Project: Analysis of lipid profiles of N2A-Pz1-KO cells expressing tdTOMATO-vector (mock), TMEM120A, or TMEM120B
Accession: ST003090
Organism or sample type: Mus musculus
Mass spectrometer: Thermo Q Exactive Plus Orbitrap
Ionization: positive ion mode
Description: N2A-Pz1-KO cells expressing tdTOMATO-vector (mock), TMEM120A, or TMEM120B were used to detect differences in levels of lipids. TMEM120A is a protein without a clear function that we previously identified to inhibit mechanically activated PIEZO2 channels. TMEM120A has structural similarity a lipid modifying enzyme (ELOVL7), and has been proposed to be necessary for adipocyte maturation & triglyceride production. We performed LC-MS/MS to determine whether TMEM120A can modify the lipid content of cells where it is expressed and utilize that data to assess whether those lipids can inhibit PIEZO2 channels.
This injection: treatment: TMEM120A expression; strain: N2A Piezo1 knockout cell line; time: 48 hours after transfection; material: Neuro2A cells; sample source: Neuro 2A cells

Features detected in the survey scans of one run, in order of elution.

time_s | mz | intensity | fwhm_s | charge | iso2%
655 | 1080.797 | 1.2e5 | 10 | 1 | 22
656 | 487.446 | 4.9e5 | 12 | 1 | -
656 | 323.294 | 9.5e4 | 25 | - | -
656 | 453.218 | 1.3e5 | 13 | 1 | -
657 | 436.378 | 3.5e5 | 15 | 1 | -
657 | 568.478 | 2.5e5 | 11 | 1 | -
657 | 554.339 | 1.3e5 | 13 | - | -
658 | 540.323 | 1.6e5 | 24 | - | -
658 | 1036.771 | 1.3e5 | 12 | - | -
658 | 402.321 | 3.7e5 | 12 | 1 | -
658 | 385.294 | 9.6e4 | 11 | - | -
658 | 355.284 | 9.0e4 | 14 | - | -
659 | 462.415 | 2.8e5 | 13 | 1 | 34
659 | 527.402 | 2.6e5 | 11 | 2 | -
659 | 386.399 | 1.4e5 | 12 | 1 | -
659 | 692.485 | 7.6e5 | 12 | 1 | -
659 | 407.276 | 2.6e5 | 12 | - | -
659 | 367.203 | 1.6e5 | 11 | 1 | -
659 | 504.462 | 1.2e5 | 13 | 1 | 81
660 | 373.211 | 1.3e5 | 10 | - | -
661 | 582.376 | 2.5e5 | 13 | - | -
661 | 746.493 | 2.2e5 | 12 | 1 | -
661 | 465.335 | 1.7e5 | 11 | - | -
661 | 708.516 | 1.6e5 | 13 | 1 | -
661 | 456.337 | 1.3e5 | 15 | - | -
661 | 451.382 | 1.2e5 | 14 | - | -
661 | 374.305 | 1.0e5 | 11 | - | -
661 | 460.380 | 9.4e4 | 12 | - | -
662 | 378.357 | 2.8e5 | 13 | 1 | -
662 | 505.389 | 2.2e5 | 10 | 2 | -
662 | 355.299 | 9.3e4 | 15 | - | -
663 | 524.452 | 2.3e5 | 11 | 1 | -
663 | 992.744 | 1.7e5 | 11 | 1 | -
663 | 343.203 | 1.4e5 | 10 | 1 | -
664 | 325.211 | 7.5e5 | 13 | 1 | -
664 | 303.229 | 4.6e5 | 12 | 1 | -
664 | 349.211 | 2.9e5 | 11 | 1 | -
664 | 433.352 | 2.7e5 | 15 | 1 | -
664 | 326.378 | 1.3e5 | 11 | 1 | -
664 | 337.167 | 9.1e4 | 10 | - | -
664 | 313.321 | 1.0e5 | 11 | - | -
664 | 664.454 | 9.7e4 | 15 | - | -
665 | 335.166 | 9.3e4 | 10 | - | -
666 | 305.245 | 2.6e5 | 8 | 1 | -
666 | 483.376 | 1.6e5 | 13 | - | -
666 | 328.320 | 4.8e5 | 12 | 1 | -
666 | 708.480 | 3.3e5 | 13 | 1 | 11
666 | 608.392 | 1.8e5 | 16 | - | -
667 | 948.718 | 2.1e5 | 12 | 1 | 17
667 | 483.878 | 9.2e4 | 12 | - | -
668 | 300.289 | 2.8e5 | 10 | - | -
668 | 383.315 | 2.0e5 | 13 | 1 | -
668 | 400.342 | 4.4e5 | 12 | 1 | -
668 | 718.501 | 3.6e5 | 15 | - | -
668 | 574.384 | 3.0e5 | 11 | 1 | -
668 | 751.530 | 2.0e5 | 16 | - | -
669 | 407.214 | 9.5e4 | 18 | - | -
669 | 405.297 | 3.5e5 | 12 | 1 | -
669 | 431.384 | 3.3e5 | 14 | 1 | -
669 | 301.293 | 1.2e5 | 10 | - | -
670 | 406.352 | 7.7e5 | 12 | 1 | -
670 | 473.431 | 6.4e5 | 12 | 1 | -
670 | 750.527 | 4.5e5 | 27 | - | -
670 | 408.308 | 4.3e5 | 13 | - | -
670 | 904.692 | 2.7e5 | 9 | 1 | 17
671 | 362.362 | 8.4e5 | 11 | - | -
671 | 480.425 | 2.1e5 | 12 | 1 | -
671 | 719.504 | 1.4e5 | 15 | - | -
671 | 461.363 | 1.4e5 | 7 | 2 | -
671 | 377.337 | 1.2e5 | 10 | - | -
671 | 378.338 | 1.2e5 | 10 | - | -
671 | 355.260 | 3.3e5 | 11 | - | -
671 | 560.370 | 1.4e5 | 11 | - | -
671 | 459.415 | 1.1e5 | 10 | 1 | -
672 | 655.584 | 8.4e5 | 9 | 1 | 10
672 | 411.307 | 6.2e5 | 12 | 1 | -
672 | 383.293 | 3.1e5 | 10 | 1 | -
672 | 353.304 | 2.7e5 | 11 | 1 | -
672 | 363.365 | 2.1e5 | 11 | - | -
672 | 348.346 | 2.0e5 | 13 | - | -
674 | 421.289 | 9.9e4 | 16 | - | -
674 | 622.574 | 3.5e5 | 8 | 1 | 11
674 | 860.666 | 3.0e5 | 11 | 1 | 18
674 | 427.339 | 2.4e5 | 9 | 1 | -
674 | 567.582 | 1.5e5 | 11 | - | -
674 | 315.337 | 1.1e5 | 12 | - | -
675 | 329.352 | 5.7e5 | 12 | 1 | -
675 | 510.355 | 3.4e5 | 12 | 1 | -
675 | 405.357 | 1.2e5 | 14 | - | -
675 | 371.399 | 1.1e5 | 11 | - | -
676 | 562.350 | 1.0e5 | 15 | - | -
679 | 816.639 | 3.8e5 | 10 | 1 | -
680 | 455.334 | 5.1e5 | 13 | 1 | -
680 | 600.399 | 2.6e5 | 15 | 1 | -
680 | 972.472 | 1.0e5 | 5 | 1 | -
680 | 375.226 | 9.7e4 | 11 | - | -
681 | 388.378 | 4.1e5 | 13 | 1 | -
681 | 414.374 | 1.1e5 | 10 | - | -
681 | 383.351 | 2.3e5 | 15 | 1 | -
681 | 432.368 | 1.5e5 | 13 | - | -
